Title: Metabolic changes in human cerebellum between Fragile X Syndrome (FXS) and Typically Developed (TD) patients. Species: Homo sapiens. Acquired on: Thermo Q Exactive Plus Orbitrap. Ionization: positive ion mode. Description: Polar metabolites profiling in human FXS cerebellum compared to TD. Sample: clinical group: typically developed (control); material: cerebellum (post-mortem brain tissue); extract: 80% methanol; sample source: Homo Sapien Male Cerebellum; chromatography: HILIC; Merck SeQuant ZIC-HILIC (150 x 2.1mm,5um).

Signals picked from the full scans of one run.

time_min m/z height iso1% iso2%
10.67 84.045 1.4e5 - -
10.67 262.092 9.8e4 - -
10.67 664.740 9.2e4 - -
10.67 577.414 8.1e4 - -
10.67 168.069 8.0e4 - -
10.67 87.045 7.6e4 - -
10.67 766.466 6.3e4 - -
10.67 444.332 4.5e4 - -
10.67 156.158 4.4e4 - -
10.67 159.149 4.2e4 - -
10.67 120.102 3.8e4 - -
10.67 180.102 3.5e4 - -
10.67 533.388 3.5e4 - -
10.67 297.242 3.2e4 - -
10.67 125.107 3.2e4 - -
10.67 206.083 3.1e4 - -
10.67 157.097 2.9e4 - -
10.67 183.149 2.9e4 - -
10.67 164.092 2.9e4 - -
10.67 144.066 2.8e4 - -
10.67 117.066 2.7e4 - -
10.67 532.439 2.5e4 - -
10.69 830.338 6.1e4 193 -
10.69 305.001 4.7e4 - -
10.69 133.101 3.0e4 - -
10.71 712.150 1.6e5 - -
10.71 767.007 9.7e4 - -
10.71 147.055 3.2e4 - -
10.71 138.091 2.6e4 - -
10.71 91.095 2.4e4 - -
10.71 200.128 2.3e4 - -
10.74 766.699 1.3e5 - -
10.74 830.756 1.1e5 - -
10.74 712.221 9.6e4 - -
10.74 664.607 8.7e4 - -
10.74 712.293 8.6e4 - -
10.74 156.988 2.4e4 - -
10.76 712.007 1.5e5 - -
10.76 766.544 1.1e5 - -
10.76 711.863 9.4e4 - -
10.76 80.050 8.0e4 - -
10.76 260.197 5.0e4 - -
10.76 122.089 4.9e4 - -
10.79 712.078 1.2e5 - -
10.79 132.991 2.7e4 - -
10.79 759.220 2.4e4 - -
10.81 134.081 4.9e4 - -
10.81 112.018 3.9e4 - -
10.81 214.180 3.3e4 - -
10.81 392.288 2.8e4 - -
10.81 139.087 2.0e4 - -
10.84 664.673 6.7e4 - -
10.84 162.983 4.6e4 - -
10.84 160.901 3.3e4 - -
10.84 760.220 2.6e4 - -
10.86 168.123 3.7e4 - -
10.86 97.040 2.4e4 - -
10.86 258.206 2.4e4 - -
10.88 766.853 1.5e5 - -
10.88 830.507 8.1e4 - -
10.88 307.948 2.8e4 - -
10.88 182.009 2.7e4 - -
10.88 230.175 2.6e4 - -
10.88 536.165 2.5e4 - -
10.88 134.118 2.2e4 - -
10.88 98.060 2.0e4 - -
10.91 711.936 1.2e5 - -
10.91 830.422 7.2e4 - -
10.91 709.791 5.8e4 - -
10.91 277.103 3.6e4 - -
10.93 710.220 5.3e4 - -
10.93 94.066 3.0e4 - -
10.93 105.074 2.3e4 - -
10.96 669.079 1.6e5 30 43
10.96 263.087 1.1e5 - -
10.96 613.159 8.2e4 - -
10.96 285.069 4.0e4 - -
10.96 294.206 2.7e4 - -
10.96 114.055 2.0e4 - -
10.98 141.102 3.0e4 - -
10.98 171.142 2.6e4 - -
10.98 105.045 2.4e4 - -
10.98 166.123 2.2e4 - -
10.98 100.040 1.9e4 - -
11.01 766.621 1.1e5 - -
11.01 710.077 6.7e4 - -
11.01 136.087 2.7e4 - -
11.01 224.958 2.7e4 - -
11.03 489.361 3.1e4 - -
11.03 168.102 2.7e4 - -
11.03 136.112 2.2e4 - -
11.03 114.105 2.2e4 - -
11.06 142.939 1.0e5 - -
11.06 444.032 8.1e4 - -
11.06 134.081 5.2e4 - -
11.06 164.921 5.1e4 - -
11.06 258.929 4.6e4 - -
11.06 180.894 2.7e4 - -
11.06 126.091 2.6e4 - -
11.06 73.077 2.2e4 - -
11.06 238.943 2.2e4 - -
11.06 216.160 2.0e4 - -
11.08 828.252 1.1e5 - -
11.08 249.072 6.7e4 - -
11.08 709.934 6.6e4 - -
11.08 236.948 5.0e4 - -
11.08 277.974 4.9e4 - -
11.08 166.014 4.4e4 - -
11.08 664.740 3.1e4 - -
11.08 258.170 2.3e4 - -
11.10 212.105 5.3e4 - -
11.10 125.108 2.9e4 - -
11.10 129.066 2.8e4 - -
11.10 158.913 2.6e4 - -
11.10 309.041 2.5e4 - -
11.13 399.250 2.6e4 - -
11.13 610.183 2.5e4 - -
11.13 219.174 2.2e4 - -
11.15 212.087 4.7e4 - -
11.15 265.104 3.2e4 - -
11.15 124.076 2.6e4 - -
11.15 126.078 2.3e4 - -
11.18 181.014 4.3e4 - -
11.18 684.202 3.6e4 - -
11.18 234.939 3.0e4 - -
11.18 119.957 2.9e4 - -
11.18 188.092 2.8e4 - -
11.18 132.089 2.4e4 - -
11.18 202.144 2.3e4 - -
11.18 97.040 2.2e4 - -
11.18 157.097 2.1e4 - -
11.20 134.081 5.2e4 - -
11.23 88.079 3.4e4 - -
11.23 149.060 3.0e4 - -
11.23 224.958 2.9e4 - -
11.23 166.086 2.8e4 - -
11.23 300.906 2.5e4 - -
11.23 228.123 2.2e4 - -
11.23 139.087 2.2e4 - -
11.25 164.930 7.0e4 - -
11.25 274.274 4.4e4 - -
11.25 285.181 3.4e4 - -
11.25 150.991 3.0e4 - -
11.25 532.439 2.4e4 - -
11.25 418.380 2.2e4 - -
11.28 216.878 4.4e4 - -
11.28 221.074 3.1e4 - -
11.28 166.123 2.9e4 - -
11.28 164.136 2.9e4 - -
11.28 171.100 2.4e4 - -
11.28 115.095 2.3e4 - -
11.28 258.206 2.2e4 - -
11.30 212.165 3.3e4 - -
11.30 152.107 2.9e4 - -
11.30 136.112 2.3e4 - -
11.32 186.185 3.3e4 - -
11.32 420.332 3.0e4 - -
11.32 189.122 2.7e4 - -
11.35 124.076 2.5e4 - -
11.35 83.050 2.5e4 - -
11.37 180.904 3.8e4 - -
11.37 606.084 3.8e4 - -
11.37 627.200 3.4e4 - -
11.37 183.102 3.3e4 - -
11.37 172.112 2.9e4 - -
11.37 309.041 2.7e4 - -
11.37 297.242 2.4e4 - -
11.37 125.082 2.3e4 - -
11.40 987.700 8.3e4 - -
11.40 200.013 6.8e4 - -
11.40 98.072 3.2e4 - -
11.40 103.087 3.0e4 - -
11.45 172.146 3.4e4 - -
11.45 220.894 3.1e4 - -
11.47 134.081 5.1e4 - -
11.47 989.760 4.3e4 - -
11.49 115.087 1.2e5 - -
11.49 122.006 2.6e4 - -
11.52 934.054 8.0e4 - -
11.52 934.164 4.3e4 - -
11.52 177.087 4.2e4 - -
11.52 147.055 3.2e4 - -
11.52 137.025 2.3e4 - -
11.52 190.050 2.1e4 - -
11.54 988.997 1.5e5 - -
11.54 884.628 6.8e4 - -
11.54 832.338 5.2e4 - -
11.54 164.107 2.9e4 - -
11.54 365.105 2.7e4 - -
11.54 124.112 2.6e4 - -
11.57 933.608 1.1e5 64 -
11.57 171.146 6.3e4 - -
11.59 989.056 1.3e5 - -
11.59 987.642 1.0e5 - -
11.59 933.998 1.0e5 - -
11.59 989.114 9.0e4 - -
11.59 985.876 5.7e4 - -
11.59 932.828 4.1e4 - -
11.59 129.066 2.3e4 - -
11.62 933.775 1.4e5 - -
11.62 933.664 1.3e5 - -
11.62 987.405 7.1e4 - -
11.62 884.734 4.5e4 - -
11.62 985.343 3.4e4 - -
11.64 933.719 1.5e5 - -
11.64 933.942 1.3e5 - -
11.64 189.135 9.1e4 - -
11.64 766.853 3.8e4 - -
11.64 278.898 3.3e4 - -
11.66 988.937 1.5e5 - -
11.66 933.887 1.4e5 - -
11.66 884.576 8.2e4 - -
11.66 987.465 4.7e4 - -
11.66 884.842 4.1e4 - -
11.66 758.219 4.1e4 - -
11.66 709.933 3.7e4 - -
11.66 184.889 3.4e4 - -
11.66 150.091 3.2e4 - -
11.66 313.176 3.0e4 - -
11.66 216.160 2.3e4 - -
11.69 989.525 6.0e4 - -
11.69 134.081 5.9e4 - -
11.69 989.997 4.2e4 - -
11.69 159.149 3.2e4 - -
11.69 140.107 2.5e4 - -
11.69 239.106 2.2e4 - -
11.71 884.789 8.0e4 - -
11.71 989.821 7.5e4 - -
11.71 149.096 2.2e4 - -
11.74 212.105 4.3e4 - -
11.74 156.158 2.5e4 - -
11.76 144.102 1.6e5 - -
11.76 987.584 6.7e4 - -
11.76 88.079 4.0e4 - -
11.76 153.102 3.0e4 - -
11.76 353.207 2.1e4 - -
11.78 119.957 3.5e4 - -
11.78 132.089 2.6e4 - -
11.81 420.332 2.4e4 - -
11.83 181.014 4.2e4 - -
11.83 126.092 3.3e4 - -
11.83 183.149 2.8e4 - -
11.86 134.081 4.8e4 - -
11.88 987.759 6.3e4 - -
11.88 164.092 2.8e4 - -
11.88 300.906 2.7e4 - -
11.91 224.958 3.5e4 - -
11.91 188.092 2.9e4 - -
11.91 148.061 2.8e4 - -
11.91 180.904 2.6e4 - -
11.91 171.142 2.6e4 - -
11.91 249.929 2.4e4 - -
11.91 895.822 2.1e4 - -
11.93 89.073 3.1e4 - -
11.93 132.991 3.0e4 - -
11.95 246.181 7.2e4 - -
11.95 115.081 7.1e4 - -
11.95 226.994 2.9e4 - -
11.95 125.107 2.8e4 - -
11.95 140.082 2.6e4 - -
11.98 285.181 3.0e4 - -
11.98 285.200 2.4e4 - -
12.00 152.107 2.6e4 - -
12.00 139.087 2.5e4 - -
12.00 124.076 2.4e4 - -
12.00 212.081 2.4e4 - -
12.00 160.116 2.2e4 - -
12.05 717.557 3.4e4 - -
12.08 933.055 3.9e4 - -
12.10 220.894 3.1e4 - -
12.10 206.083 2.9e4 - -
12.10 189.122 2.5e4 - -
12.12 744.587 5.8e4 - -
12.12 134.081 4.6e4 - -
12.12 274.274 3.7e4 - -
12.12 215.094 3.6e4 - -
12.12 180.904 3.2e4 - -
12.12 533.387 3.0e4 - -
12.12 137.025 2.5e4 - -
12.12 238.936 2.4e4 - -
12.15 708.512 2.4e4 - -
12.17 744.861 5.4e4 - -
12.17 143.082 3.2e4 - -
12.17 258.170 2.4e4 - -
12.17 156.918 2.3e4 - -
12.17 307.948 2.0e4 - -
12.20 88.073 4.8e4 - -
12.20 744.679 4.3e4 - -
12.20 156.158 2.6e4 - -
12.20 114.055 2.5e4 - -
12.22 256.916 4.9e4 - -
12.22 158.992 2.8e4 - -
12.24 255.097 7.8e4 - -
12.24 933.775 6.3e4 - -
12.24 744.770 4.0e4 - -
12.24 365.207 3.6e4 - -
12.24 214.981 2.8e4 - -
12.27 991.246 3.7e4 - -
12.27 117.066 2.8e4 - -
12.27 154.913 2.5e4 - -
12.27 150.991 2.3e4 - -
12.29 124.041 4.8e4 - -
12.29 134.081 4.8e4 - -
12.29 174.112 2.8e4 - -
12.29 200.201 2.8e4 - -
12.29 89.073 2.6e4 - -
12.32 250.927 5.5e4 - -
12.32 244.191 3.3e4 - -
12.32 209.154 2.8e4 - -
12.32 136.076 2.3e4 - -
12.34 988.408 4.0e4 - -
12.34 226.994 3.3e4 - -
12.34 184.133 2.5e4 - -
12.37 202.144 2.9e4 - -
12.37 834.946 2.6e4 - -
12.37 759.220 2.5e4 - -
12.39 119.957 3.5e4 - -
12.39 159.149 2.9e4 - -
12.39 139.087 2.8e4 - -
12.39 138.091 2.6e4 - -
12.39 98.985 2.5e4 - -
12.39 138.074 2.5e4 - -
12.41 180.067 3.7e4 - -
12.41 255.195 2.1e4 - -
12.41 437.345 2.0e4 - -
12.44 254.147 4.0e4 - -
12.44 301.009 3.2e4 - -
12.44 124.076 2.7e4 - -
12.44 185.117 2.0e4 - -
12.46 212.085 6.3e4 - -
12.46 134.081 5.3e4 - -
12.46 140.996 2.4e4 - -
12.46 180.138 2.4e4 - -
12.46 161.128 2.2e4 - -
12.49 199.133 3.0e4 - -
12.49 137.025 2.6e4 - -
12.49 308.997 2.5e4 - -
12.49 140.082 2.3e4 - -
12.51 244.059 1.4e5 - -
12.51 358.200 1.1e5 - -
12.51 225.014 4.2e4 - -
12.51 94.066 2.8e4 - -
12.51 235.080 2.4e4 - -
12.51 294.206 2.4e4 - -
12.54 333.169 9.6e4 - -
12.54 212.105 5.4e4 - -
12.54 207.051 4.4e4 - -
12.54 304.175 3.6e4 - -
12.56 169.095 1.2e5 - -
12.56 243.025 5.0e4 - -
12.56 134.081 4.7e4 - -
12.56 245.057 4.3e4 - -
12.56 231.069 4.2e4 - -
12.56 265.104 4.0e4 - -
12.56 181.122 3.3e4 - -
12.56 171.143 2.9e4 - -
12.56 211.169 2.4e4 - -
12.56 229.236 2.3e4 - -
12.58 246.054 5.7e4 - -
12.58 365.105 4.3e4 - -
12.58 164.136 3.4e4 - -
12.58 129.066 2.4e4 - -
12.61 200.128 3.2e4 - -
12.61 313.176 3.1e4 - -
12.61 158.991 2.9e4 - -
12.61 160.116 2.4e4 - -
12.61 759.220 2.3e4 - -
12.61 322.991 2.3e4 - -
12.63 189.122 3.4e4 - -
12.63 420.332 3.1e4 - -
12.66 124.059 2.7e4 - -
12.66 158.922 2.2e4 - -
12.66 87.045 2.2e4 - -
12.68 136.087 3.2e4 - -
12.68 610.184 3.0e4 - -
12.68 182.009 2.8e4 - -
12.70 219.174 2.6e4 - -
12.70 117.066 2.5e4 - -
12.70 684.202 2.5e4 - -
12.70 140.082 2.4e4 - -
12.70 132.089 2.3e4 - -
12.70 147.065 2.2e4 - -
12.73 258.939 3.3e4 - -
12.73 82.014 2.8e4 - -
12.73 116.976 2.7e4 - -
12.73 154.123 2.5e4 - -
12.73 164.107 2.4e4 - -
12.75 120.102 3.1e4 - -
12.75 152.107 3.0e4 - -
12.75 418.379 2.5e4 - -
12.78 360.032 4.0e4 - -
12.78 176.092 2.7e4 - -
12.78 183.149 2.3e4 - -
12.80 367.135 1.5e5 - -
12.80 366.041 5.6e4 - -
12.80 304.066 4.4e4 - -
12.80 172.112 3.0e4 - -
12.80 182.190 2.7e4 - -
12.83 779.700 3.5e4 - -
12.83 100.040 2.9e4 - -
